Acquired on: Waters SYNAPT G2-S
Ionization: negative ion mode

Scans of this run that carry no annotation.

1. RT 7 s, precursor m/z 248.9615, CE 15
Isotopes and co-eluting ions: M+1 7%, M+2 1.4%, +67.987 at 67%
```text
99.3989 | 83
136.9237 | 36
141.3770 | 38
156.2361 | 47
166.3189 | 100
173.9587 | 36
212.0935 | 64
213.5052 | 51
```

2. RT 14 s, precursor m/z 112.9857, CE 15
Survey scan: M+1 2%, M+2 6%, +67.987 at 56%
```text
105.4093 | 100
```

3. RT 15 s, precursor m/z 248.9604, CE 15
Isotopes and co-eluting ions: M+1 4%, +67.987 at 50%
```text
103.0294 | 71
133.6117 | 58
134.1782 | 31
147.2759 | 53
166.0928 | 69
172.6431 | 27
202.6152 | 63
209.4762 | 100
```

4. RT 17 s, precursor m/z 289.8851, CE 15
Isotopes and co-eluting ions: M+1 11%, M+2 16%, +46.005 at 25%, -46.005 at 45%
```text
111.9625 | 70
165.9123 | 45
202.8549 | 61
227.8470 | 45
228.8786 | 45
229.8764 | 100
229.8897 | 64
231.8579 | 55
245.8609 | 97
```

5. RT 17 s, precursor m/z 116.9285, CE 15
```text
99.9261 | 84
116.9316 | 100
```

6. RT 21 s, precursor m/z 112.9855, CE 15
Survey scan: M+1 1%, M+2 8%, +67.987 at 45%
```text
89.3474 | 76
103.3526 | 100
```

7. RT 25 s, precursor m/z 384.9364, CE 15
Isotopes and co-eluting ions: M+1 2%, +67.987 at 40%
```text
112.9874 | 16
166.9113 | 30
180.9378 | 22
207.8580 | 30
208.8695 | 15
222.8462 | 22
225.8740 | 25
226.8800 | 38
229.8734 | 27
233.8595 | 17
233.8917 | 40
243.8790 | 42
244.2662 | 18
256.8911 | 29
260.8773 | 48
278.8020 | 38
286.8425 | 40
287.8333 | 18
303.8503 | 67
305.8409 | 16
313.1529 | 23
317.1132 | 100
342.7784 | 17
```

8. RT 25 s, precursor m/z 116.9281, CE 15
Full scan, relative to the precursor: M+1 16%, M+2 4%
```text
116.9292 | 100
```

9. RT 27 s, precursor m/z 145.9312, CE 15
```text
145.8868 | 100
```

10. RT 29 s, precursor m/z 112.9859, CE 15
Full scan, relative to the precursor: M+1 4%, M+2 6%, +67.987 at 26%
```text
99.9269 | 100
```

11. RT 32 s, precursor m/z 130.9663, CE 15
```text
79.5509 | 100
```

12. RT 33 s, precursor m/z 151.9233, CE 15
```text
132.8954 | 100
136.9486 | 54
```

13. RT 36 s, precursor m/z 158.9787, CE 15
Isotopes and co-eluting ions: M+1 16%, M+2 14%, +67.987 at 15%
```text
72.0429 | 81
116.9859 | 81
143.8848 | 100
```

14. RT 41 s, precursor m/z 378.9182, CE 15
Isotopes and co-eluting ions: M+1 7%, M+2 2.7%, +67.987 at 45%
```text
65.0385 | 16
78.9596 | 49
94.9239 | 65
96.9211 | 30
96.9619 | 17
113.0206 | 27
113.0260 | 51
150.8865 | 17
170.8801 | 21
176.9005 | 100
176.9092 | 31
202.9135 | 18
234.8720 | 28
236.8661 | 28
238.8492 | 19
242.8781 | 25
244.8890 | 15
253.0099 | 16
260.8763 | 48
260.8846 | 38
260.8905 | 20
261.0304 | 20
276.8521 | 18
278.8388 | 16
280.8533 | 19
304.8410 | 16
312.8275 | 18
322.8457 | 24
```

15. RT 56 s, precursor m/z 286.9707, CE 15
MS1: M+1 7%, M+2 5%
```text
124.0152 | 31
167.0209 | 100
168.0216 | 3
```

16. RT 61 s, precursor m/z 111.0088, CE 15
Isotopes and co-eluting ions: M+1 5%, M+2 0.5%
```text
82.8221 | 100
```

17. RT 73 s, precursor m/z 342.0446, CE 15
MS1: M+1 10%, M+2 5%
```text
85.0290 | 11
96.9620 | 38
100.0396 | 12
109.0274 | 11
112.0417 | 11
117.0195 | 23
125.0236 | 19
141.0169 | 9
143.0464 | 11
150.0128 | 9
150.0567 | 10
162.0296 | 10
166.0484 | 100
168.0274 | 12
168.0422 | 17
184.9886 | 10
186.9641 | 9
194.0426 | 96
195.0480 | 11
206.0428 | 13
213.9563 | 9
220.0252 | 14
222.9908 | 75
225.0482 | 13
238.0321 | 13
239.0375 | 11
257.1959 | 10
285.0672 | 10
```

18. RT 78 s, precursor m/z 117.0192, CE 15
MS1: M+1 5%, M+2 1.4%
```text
77.4813 | 100
```

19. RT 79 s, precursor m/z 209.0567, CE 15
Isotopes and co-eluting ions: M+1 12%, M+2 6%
```text
79.9564 | 33
99.0207 | 42
108.0415 | 34
113.0349 | 100
123.0558 | 40
129.8581 | 30
139.0584 | 42
184.9761 | 40
191.0423 | 32
```

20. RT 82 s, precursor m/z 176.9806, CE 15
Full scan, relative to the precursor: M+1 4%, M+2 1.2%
```text
89.0034 | 87
92.0116 | 68
97.0272 | 48
135.9145 | 52
159.0327 | 100
```

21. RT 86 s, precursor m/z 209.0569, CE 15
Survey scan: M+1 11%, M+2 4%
```text
59.1114 | 79
89.0281 | 100
96.9575 | 100
187.0209 | 79
```

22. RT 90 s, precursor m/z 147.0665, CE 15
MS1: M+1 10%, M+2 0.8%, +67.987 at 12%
```text
58.7252 | 68
71.0497 | 100
111.1365 | 52
```

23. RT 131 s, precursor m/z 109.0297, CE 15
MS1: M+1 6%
```text
60.2790 | 70
109.0305 | 100
```

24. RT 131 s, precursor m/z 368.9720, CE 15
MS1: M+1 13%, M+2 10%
```text
93.0345 | 30
172.9915 | 100
173.9948 | 7
174.9869 | 4
```

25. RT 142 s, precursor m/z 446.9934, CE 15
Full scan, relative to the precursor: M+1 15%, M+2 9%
```text
79.9573 | 3
80.9652 | 4
132.0456 | 6
212.0024 | 100
213.0054 | 10
213.9987 | 4
446.9949 | 4
```

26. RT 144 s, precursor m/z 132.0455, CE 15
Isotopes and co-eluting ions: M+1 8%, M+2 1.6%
```text
77.0394 | 79
117.0350 | 58
132.0439 | 100
```

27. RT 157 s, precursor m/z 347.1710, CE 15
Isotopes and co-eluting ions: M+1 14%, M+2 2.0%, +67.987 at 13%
```text
75.0094 | 31
85.0297 | 73
94.9574 | 25
109.0412 | 32
113.0234 | 52
116.9281 | 31
130.0630 | 28
149.0275 | 62
149.0623 | 26
151.0412 | 28
166.1527 | 37
171.1028 | 75
173.1176 | 51
181.1052 | 29
192.0605 | 27
201.1865 | 68
212.0040 | 33
219.9288 | 40
227.1266 | 29
230.8555 | 36
247.0931 | 50
256.2016 | 39
267.0873 | 28
270.1093 | 34
287.1420 | 39
301.1963 | 26
332.1287 | 27
347.1671 | 100
```

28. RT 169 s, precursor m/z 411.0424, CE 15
```text
79.9574 | 7
85.0291 | 6
107.0502 | 27
107.0535 | 7
109.0314 | 5
113.0235 | 20
123.0436 | 8
123.0486 | 7
152.0108 | 10
167.0371 | 9
172.0556 | 10
187.0065 | 100
194.9465 | 10
235.0976 | 7
259.7861 | 6
260.0172 | 12
261.0252 | 5
284.0992 | 8
286.0876 | 19
286.0951 | 33
289.0695 | 7
322.0973 | 6
330.0836 | 93
331.0865 | 35
345.1507 | 7
367.1451 | 6
367.9883 | 7
397.1591 | 6
```

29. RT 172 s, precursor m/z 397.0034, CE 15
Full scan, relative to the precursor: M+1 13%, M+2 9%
```text
79.9572 | 3
107.0504 | 32
108.0538 | 3
187.0072 | 100
188.0103 | 8
189.0034 | 5
```

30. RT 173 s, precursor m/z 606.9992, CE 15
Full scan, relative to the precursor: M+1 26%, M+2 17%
```text
107.0507 | 12
187.0069 | 100
188.0101 | 9
189.0034 | 5
397.0033 | 24
398.0055 | 5
```

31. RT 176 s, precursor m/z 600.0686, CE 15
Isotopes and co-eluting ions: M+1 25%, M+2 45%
```text
187.0067 | 17
227.0374 | 8
271.0277 | 9
273.0237 | 4
300.0910 | 5
333.0107 | 7
344.0799 | 61
345.0851 | 11
346.0774 | 19
361.1103 | 8
424.0367 | 100
425.0398 | 19
426.0344 | 46
427.0376 | 9
441.0680 | 6
521.0242 | 8
```

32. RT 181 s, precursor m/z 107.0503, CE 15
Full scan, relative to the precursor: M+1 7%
```text
74.9527 | 100
```

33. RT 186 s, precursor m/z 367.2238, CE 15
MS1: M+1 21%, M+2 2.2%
```text
71.0160 | 4
119.0489 | 4
123.0340 | 4
135.0463 | 5
138.0307 | 4
146.0361 | 4
147.0492 | 4
158.9699 | 4
159.0453 | 10
165.0589 | 5
184.0959 | 12
187.0347 | 4
187.0421 | 8
209.0728 | 3
245.0817 | 3
267.1331 | 4
267.1382 | 6
268.1375 | 3
270.2186 | 4
288.1242 | 100
289.1290 | 16
290.1355 | 4
353.1476 | 3
367.2240 | 14
```

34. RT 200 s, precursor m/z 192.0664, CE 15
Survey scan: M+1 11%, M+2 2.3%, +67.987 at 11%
```text
74.0900 | 47
92.0287 | 27
122.0602 | 47
134.0376 | 51
137.0627 | 100
138.1399 | 41
145.0302 | 39
148.0561 | 33
148.0764 | 41
150.9940 | 33
164.9986 | 33
176.0482 | 65
192.0703 | 71
```

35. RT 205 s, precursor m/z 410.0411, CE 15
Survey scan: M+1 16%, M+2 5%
```text
79.9567 | 2
113.0264 | 2
163.0181 | 6
165.0150 | 1
222.0442 | 2
244.0121 | 1
245.0075 | 6
246.0113 | 3
259.0222 | 2
260.0183 | 6
260.0306 | 1
273.0245 | 1
278.9411 | 1
285.0256 | 2
285.0396 | 1
286.0353 | 2
286.0927 | 2
301.0951 | 2
302.0890 | 4
328.0861 | 3
328.0932 | 1
329.0715 | 1
329.0888 | 8
330.0838 | 26
330.2636 | 1
331.0857 | 6
373.0524 | 2
410.0408 | 100
```

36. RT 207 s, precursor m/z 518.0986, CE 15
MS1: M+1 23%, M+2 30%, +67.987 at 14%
```text
86.0607 | 60
113.0260 | 70
135.0444 | 54
164.0711 | 75
167.0753 | 52
184.0063 | 51
245.0159 | 45
260.1014 | 55
275.0954 | 100
275.1631 | 51
297.9866 | 42
321.1422 | 42
341.1352 | 51
342.0628 | 54
343.1397 | 54
357.1431 | 72
357.1525 | 45
370.0941 | 49
383.1387 | 75
406.0221 | 75
447.2196 | 70
450.0564 | 96
451.0558 | 90
455.1268 | 46
470.7292 | 43
475.1810 | 43
493.2378 | 84
513.2518 | 73
```

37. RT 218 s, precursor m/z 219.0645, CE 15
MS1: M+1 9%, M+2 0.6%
```text
101.0384 | 44
109.0654 | 51
116.9970 | 51
119.0484 | 36
136.0463 | 98
138.0656 | 49
144.0446 | 42
147.0405 | 60
148.0405 | 42
156.1747 | 36
163.0387 | 60
173.0588 | 33
177.0806 | 100
201.8383 | 51
215.0019 | 44
219.0683 | 58
```

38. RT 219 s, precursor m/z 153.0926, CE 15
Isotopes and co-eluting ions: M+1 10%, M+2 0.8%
```text
68.5508 | 100
80.4163 | 86
127.2067 | 100
153.0905 | 82
```

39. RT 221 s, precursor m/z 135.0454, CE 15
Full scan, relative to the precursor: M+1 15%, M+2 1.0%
```text
134.0366 | 26
135.0451 | 100
```

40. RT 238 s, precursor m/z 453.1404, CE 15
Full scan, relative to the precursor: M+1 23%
```text
85.0288 | 20
96.9595 | 13
112.9849 | 19
127.0405 | 9
134.0392 | 18
149.0623 | 21
174.0672 | 15
190.0389 | 12
206.0931 | 12
216.0819 | 11
231.1394 | 11
237.1129 | 100
264.0851 | 10
271.8720 | 10
278.1084 | 9
279.1265 | 12
281.1028 | 37
281.7330 | 9
281.7728 | 10
338.2249 | 13
363.0054 | 13
369.7817 | 9
385.0623 | 9
385.1608 | 13
387.1644 | 19
409.1704 | 9
411.8882 | 10
453.1415 | 22
```

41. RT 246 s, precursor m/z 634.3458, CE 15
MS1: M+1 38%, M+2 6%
```text
98.9720 | 11
138.0966 | 6
145.0413 | 8
168.9596 | 5
210.1617 | 5
212.9440 | 8
217.0180 | 5
230.0815 | 9
235.1833 | 8
253.0528 | 7
255.0802 | 8
267.1968 | 8
273.0922 | 8
274.0184 | 7
274.0906 | 11
277.0411 | 5
323.1572 | 5
344.1078 | 5
365.0352 | 5
383.0478 | 10
389.1269 | 5
404.1838 | 29
423.0264 | 5
501.2063 | 5
523.0975 | 5
588.8337 | 7
603.3170 | 6
634.3499 | 100
```

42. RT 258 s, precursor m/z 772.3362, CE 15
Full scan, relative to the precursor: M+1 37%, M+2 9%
```text
130.0874 | 6
155.0466 | 6
166.0870 | 4
183.1136 | 5
201.1243 | 4
227.1035 | 3
272.1638 | 3
421.2484 | 4
439.2573 | 6
465.2358 | 100
466.2397 | 23
467.2415 | 6
483.2476 | 30
484.2479 | 9
485.2525 | 4
500.2691 | 5
580.2615 | 37
581.2629 | 13
736.3112 | 5
737.3196 | 3
754.3252 | 34
755.3293 | 11
772.3371 | 59
```

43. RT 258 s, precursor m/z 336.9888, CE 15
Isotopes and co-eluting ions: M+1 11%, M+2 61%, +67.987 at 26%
```text
85.0291 | 4
124.9794 | 10
135.0456 | 5
160.9562 | 100
161.9591 | 9
162.9538 | 90
164.9513 | 6
271.0494 | 4
```

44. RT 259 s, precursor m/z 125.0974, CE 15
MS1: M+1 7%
```text
51.4119 | 100
```

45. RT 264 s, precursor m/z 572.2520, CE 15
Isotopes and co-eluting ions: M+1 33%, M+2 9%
```text
82.0287 | 12
96.9590 | 11
112.9880 | 11
122.9053 | 10
149.0568 | 15
214.0457 | 9
246.0302 | 12
260.0083 | 9
270.8856 | 9
282.0239 | 12
282.0822 | 9
290.0191 | 11
292.9608 | 15
299.0381 | 9
307.7281 | 35
321.8587 | 12
328.2201 | 12
405.1526 | 12
414.0450 | 12
417.1425 | 11
462.1048 | 9
481.8769 | 13
483.2794 | 9
507.2841 | 14
527.1097 | 10
528.0135 | 10
529.1904 | 37
572.2530 | 100
```

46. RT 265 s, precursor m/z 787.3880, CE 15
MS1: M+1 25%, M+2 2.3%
```text
130.0858 | 10
209.0931 | 12
223.1061 | 6
229.1567 | 5
237.1367 | 9
255.1439 | 9
269.1481 | 7
276.1317 | 4
494.2230 | 50
495.2274 | 9
496.2257 | 6
499.2228 | 5
547.2847 | 4
560.7809 | 5
587.2808 | 5
638.8193 | 5
661.7411 | 4
664.0610 | 5
669.8187 | 5
754.3715 | 8
769.3755 | 7
772.7944 | 4
778.3828 | 100
778.8743 | 18
778.8879 | 58
779.3823 | 27
779.4023 | 9
787.3893 | 82
```

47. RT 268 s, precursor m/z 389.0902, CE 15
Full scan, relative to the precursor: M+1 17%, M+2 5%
```text
95.8990 | 10
130.0660 | 9
137.0239 | 51
139.0405 | 17
145.1050 | 9
151.0374 | 7
151.1131 | 30
160.2036 | 9
165.0191 | 18
165.0553 | 8
167.0351 | 26
180.0421 | 100
181.0480 | 14
182.0583 | 19
195.0655 | 45
196.0351 | 9
196.0710 | 11
200.0393 | 8
203.0286 | 8
217.0853 | 24
218.0922 | 10
234.1145 | 9
235.0967 | 74
250.1209 | 33
265.1427 | 37
266.1477 | 10
335.0008 | 9
389.0894 | 96
```

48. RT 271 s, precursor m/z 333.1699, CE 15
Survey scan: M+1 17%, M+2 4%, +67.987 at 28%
```text
101.0723 | 4
109.0359 | 3
109.0428 | 6
127.0521 | 49
128.0365 | 11
140.1087 | 6
145.0615 | 29
159.1027 | 3
201.1494 | 4
207.1495 | 45
225.8681 | 6
242.0472 | 3
251.1401 | 20
265.0517 | 4
269.1514 | 100
```

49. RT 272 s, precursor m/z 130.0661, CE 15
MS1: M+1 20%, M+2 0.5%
```text
53.0422 | 100
```

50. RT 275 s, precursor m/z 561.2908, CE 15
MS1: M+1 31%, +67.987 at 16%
```text
99.9631 | 4
109.0400 | 12
113.0231 | 7
127.0508 | 35
128.0382 | 5
145.0613 | 27
207.1459 | 8
207.1523 | 15
219.0649 | 4
243.9112 | 4
251.1410 | 11
257.9474 | 4
269.1511 | 100
270.1539 | 14
270.1595 | 7
285.1309 | 6
332.1010 | 8
345.1532 | 12
413.1481 | 7
442.1597 | 5
448.0419 | 4
471.1791 | 5
494.0535 | 14
494.0656 | 4
496.0648 | 5
496.2386 | 9
561.2841 | 10
561.2935 | 12
```

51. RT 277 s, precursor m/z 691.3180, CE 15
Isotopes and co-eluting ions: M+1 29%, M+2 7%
```text
345.1558 | 100
346.1591 | 17
```
